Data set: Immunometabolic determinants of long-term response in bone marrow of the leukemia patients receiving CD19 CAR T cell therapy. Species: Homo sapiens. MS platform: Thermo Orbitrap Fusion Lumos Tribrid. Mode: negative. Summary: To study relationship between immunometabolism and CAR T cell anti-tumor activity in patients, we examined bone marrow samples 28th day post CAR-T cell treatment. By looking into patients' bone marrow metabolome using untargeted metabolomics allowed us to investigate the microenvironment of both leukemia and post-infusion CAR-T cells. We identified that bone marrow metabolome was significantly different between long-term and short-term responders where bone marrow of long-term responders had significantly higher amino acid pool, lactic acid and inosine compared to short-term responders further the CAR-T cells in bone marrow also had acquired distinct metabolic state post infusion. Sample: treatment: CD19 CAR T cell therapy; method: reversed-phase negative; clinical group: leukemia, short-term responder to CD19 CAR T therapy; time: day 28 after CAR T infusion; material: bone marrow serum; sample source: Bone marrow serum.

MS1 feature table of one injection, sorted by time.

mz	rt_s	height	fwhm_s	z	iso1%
737.0276	763	4.3e5	11	-	-
270.9815	763	4.0e5	5	-	-
595.4951	763	6.1e5	11	-	-
231.9317	763	4.4e5	34	-	-
369.0355	763	4.0e5	8	-	-
578.9898	763	3.4e5	7	-	-
212.9975	763	3.1e5	5	-	-
525.0374	764	4.5e5	5	-	-
223.0199	765	3.4e5	5	-	-
548.0252	765	3.0e5	6	-	-
593.0253	766	3.7e5	2	-	-
398.9370	767	4.6e5	2	-	-
591.0291	768	7.1e5	13	-	-
309.1742	768	4.6e5	4	-	-
539.0159	768	8.9e5	34	-	-
486.9836	768	7.9e5	26	-	-
581.0447	768	6.2e5	29	-	-
573.0382	768	4.9e5	30	-	-
515.0336	768	4.0e5	8	-	-
623.0360	768	3.5e5	5	-	-
545.0254	769	1.2e6	32	-	-
607.0228	769	8.9e5	29	-	-
643.0407	769	8.6e5	29	-	-
589.0322	769	7.8e5	29	-	-
697.0460	769	5.4e5	11	-	-
653.0452	769	4.5e5	4	-	-
205.0093	769	4.4e5	69	-	-
164.9968	769	4.0e5	14	-	-
311.0138	769	3.6e5	8	-	-
503.0339	769	3.4e5	4	-	-
581.0254	769	6.2e5	24	-	-
675.0100	769	4.9e5	16	-	-
717.0201	769	4.2e5	4	-	-
454.9774	771	5.5e5	27	-	-
738.5091	771	3.9e5	4	-	-
577.0118	772	1.0e6	20	-	-
667.0233	772	9.9e5	10	-	-
475.0023	772	9.8e5	34	-	-
599.0355	772	9.0e5	10	-	-
547.0026	772	8.9e5	25	-	-
511.0214	772	8.7e5	32	-	-
469.0116	772	8.6e5	73	-	-
528.9935	772	8.5e5	26	-	-
501.0182	772	8.2e5	32	-	-
665.0420	772	7.5e5	14	-	-
649.0323	772	7.0e5	25	-	-
571.0224	772	6.7e5	11	-	-
605.0271	772	6.3e5	27	-	-
719.0390	772	5.1e5	7	-	-
458.9898	772	1.3e6	31	-	-
434.9903	772	1.3e6	37	-	-
497.0058	772	1.3e6	29	-	-
633.0362	772	1.2e6	19	-	-
430.9960	772	1.2e6	72	-	-
585.0192	772	1.2e6	26	-	-
517.0116	772	1.2e6	34	-	-
518.9899	772	1.1e6	25	-	-
507.0088	772	1.1e6	33	-	-
404.9986	772	1.1e6	58	-	-
571.0030	772	1.1e6	20	-	-
529.0120	772	1.1e6	32	-	-
479.0151	772	1.1e6	47	-	-
425.0052	772	1.1e6	43	-	-
525.0187	772	1.1e6	48	-	-
509.0062	772	1.1e6	33	-	-
432.9930	772	1.0e6	50	-	-
617.0256	772	1.0e6	26	-	-
502.9959	772	1.0e6	20	-	-
573.0197	772	9.8e5	29	-	-
480.9929	772	9.8e5	37	-	-
591.0102	772	9.7e5	23	-	-
577.0322	772	9.5e5	35	-	-
194.9884	772	9.5e5	51	-	-
396.9923	772	9.4e5	73	-	-
487.0023	772	9.0e5	35	-	-
524.9996	772	9.0e5	27	-	-
444.9936	772	9.0e5	42	-	-
348.9917	772	8.9e5	111	-	-
446.9903	772	8.9e5	37	-	-
625.0132	772	8.9e5	18	-	-
623.0168	772	8.5e5	20	-	-
400.9867	772	8.5e5	51	-	-
426.9836	772	8.3e5	34	-	-
392.9803	772	7.8e5	9	-	-
354.9831	772	7.8e5	139	-	-
541.0312	772	7.3e5	30	-	-
268.9852	772	7.3e5	77	-	-
220.9843	772	7.2e5	39	-	-
146.9875	772	6.8e5	78	-	-
496.9872	772	6.7e5	30	-	-
701.0216	772	6.6e5	10	-	-
599.0158	772	6.4e5	26	-	-
536.9997	772	6.4e5	18	-	-
310.9946	772	6.3e5	140	-	-
316.9856	772	6.3e5	79	-	-
412.9869	772	6.2e5	49	-	-
438.9834	772	6.0e5	26	-	-
452.9811	772	5.9e5	25	-	-
681.0383	772	5.9e5	22	-	-
631.0418	772	5.8e5	23	-	-
687.0322	772	5.6e5	19	-	-
200.9979	772	5.2e5	34	-	-
390.9828	772	5.2e5	42	-	-
637.0347	772	5.2e5	13	-	-
190.9936	772	5.1e5	136	-	-
233.0042	772	5.0e5	37	-	-
464.9809	772	5.0e5	8	-	-
556.9868	772	4.4e5	8	-	-
369.0168	772	4.3e5	4	-	-
258.9815	772	4.2e5	5	-	-
208.9843	772	4.1e5	77	-	-
713.0440	772	3.8e5	8	-	-
511.0027	773	1.3e6	33	-	-
413.0051	773	1.3e6	134	-	-
527.0150	773	1.2e6	34	-	-
144.9918	773	1.2e6	109	-	-
452.9989	773	1.2e6	66	-	-
130.9925	773	1.1e6	52	-	-
170.9875	773	1.1e6	80	-	-
346.9944	773	1.1e6	80	-	-
535.0022	773	1.0e6	19	-	-
538.9968	773	9.9e5	23	-	-
567.0085	773	9.6e5	25	-	-
394.9954	773	9.2e5	111	-	-
514.9962	773	9.2e5	26	-	-
218.9885	773	8.7e5	58	-	-
557.0062	773	8.1e5	23	-	-
192.9894	773	7.6e5	48	-	-
180.9895	773	7.2e5	25	-	-
695.0177	773	6.9e5	13	-	-
422.9899	773	6.9e5	34	-	-
609.0393	773	6.7e5	28	-	-
627.0077	773	6.1e5	13	-	-
552.9928	773	5.8e5	10	-	-
154.9926	773	5.8e5	111	-	-
257.0047	773	5.7e5	34	-	-
741.0402	773	5.6e5	9	-	-
610.9967	773	5.4e5	12	-	-
236.9959	773	4.9e5	7	-	-
462.9843	773	4.9e5	38	-	-
116.9957	773	4.6e5	79	-	-
613.0135	774	1.3e6	24	-	-
545.0055	774	1.3e6	25	-	-
679.0213	774	1.2e6	16	-	-
603.0099	774	1.2e6	19	-	-
635.0165	774	1.0e6	14	-	-
541.0132	774	1.0e6	31	-	-
424.9871	774	8.7e5	29	-	-
448.9869	774	8.6e5	31	-	-
683.0324	774	8.4e5	11	-	-
250.9948	774	8.2e5	41	-	-
489.0182	774	7.9e5	48	-	-
492.9933	774	7.9e5	24	-	-
494.9905	774	7.8e5	25	-	-
643.0035	774	6.8e5	12	-	-
675.0463	774	6.7e5	25	-	-
673.0151	774	6.5e5	8	-	-
568.9864	774	6.5e5	7	-	-
669.0417	774	6.4e5	7	-	-
725.0413	774	6.1e5	15	-	-
671.0362	774	6.0e5	20	-	-
294.9825	774	5.6e5	78	-	-
641.0260	774	5.5e5	10	-	-
715.0374	774	5.3e5	14	-	-
723.0492	774	4.5e5	6	-	-
343.0200	774	4.1e5	11	-	-
266.9882	774	4.1e5	7	-	-
567.0283	774	1.2e6	31	-	-
645.0203	774	1.1e6	11	-	-
484.9873	774	9.4e5	22	-	-
442.9960	774	9.1e5	34	-	-
482.9900	774	8.8e5	30	-	-
609.0190	774	8.7e5	14	-	-
519.0088	774	8.4e5	26	-	-
598.9971	774	7.6e5	19	-	-
655.0250	774	7.2e5	13	-	-
551.0156	774	6.7e5	23	-	-
244.9851	774	6.5e5	63	-	-
727.0238	774	6.4e5	15	-	-
621.0392	774	6.3e5	14	-	-
504.9932	774	6.0e5	28	-	-
204.9894	774	6.0e5	78	-	-
574.9964	774	5.6e5	11	-	-
304.9850	774	5.6e5	78	-	-
737.0285	774	5.3e5	7	-	-
359.0141	774	4.1e5	4	-	-
512.9992	775	1.3e6	31	-	-
311.1689	775	1.2e6	19	-	-
572.9989	775	1.1e6	10	-	-
464.9993	775	1.1e6	50	-	-
476.9998	775	1.1e6	51	-	-
479.2840	775	1.1e6	5	-	-
560.9996	775	1.1e6	25	-	-
549.0182	775	1.1e6	30	-	-
248.9605	775	1.1e6	6	-	-
540.9931	775	1.0e6	20	-	-
559.0033	775	9.6e5	12	-	-
659.0367	775	9.5e5	13	-	-
506.9902	775	9.4e5	25	-	-
663.0110	775	9.2e5	9	-	-
